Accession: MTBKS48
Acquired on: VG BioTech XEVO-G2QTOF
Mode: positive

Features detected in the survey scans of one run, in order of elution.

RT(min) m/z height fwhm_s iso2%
3.45 179.067 5.5e2 1 -
3.46 209.153 9.6e2 1 -
3.46 427.117 6.9e2 3 -
3.46 355.111 4.3e2 1 -
3.46 459.052 3.9e2 1 -
3.46 427.123 8.0e2 2 -
3.46 450.196 7.9e2 2 -
3.46 422.164 5.9e2 2 -
3.46 119.049 5.6e2 2 -
3.46 243.085 4.5e2 2 -
3.46 303.051 9.0e2 1 -
3.46 193.052 4.7e2 1 -
3.46 863.193 4.4e2 1 -
3.47 155.070 7.5e2 3 -
3.47 341.139 9.4e2 3 -
3.47 450.203 7.2e2 0 -
3.47 459.059 5.1e2 1 -
3.47 123.045 4.8e2 1 -
3.47 95.049 4.1e2 2 -
3.47 148.046 4.9e2 2 -
3.47 303.049 8.7e2 1 -
3.47 422.168 7.7e2 1 -
3.48 323.123 3.6e2 1 -
3.48 1359.337 3.6e2 1 -
3.48 175.039 5.7e2 2 -
3.48 458.053 5.7e2 1 -
3.48 208.065 4.6e2 2 -
3.48 301.032 3.7e2 1 -
3.48 613.160 6.6e2 1 -
3.48 1257.341 6.2e2 3 -
3.48 128.949 3.6e2 3 -
3.48 175.077 5.0e2 3 -
3.48 1257.363 7.4e2 2 -
3.48 193.049 4.8e2 1 -
3.49 355.120 4.2e2 3 -
3.49 613.176 4.2e2 1 -
3.49 301.037 4.0e2 2 -
3.49 427.117 3.8e2 1 -
3.49 169.978 4.7e2 6 -
3.49 226.080 4.2e2 1 -
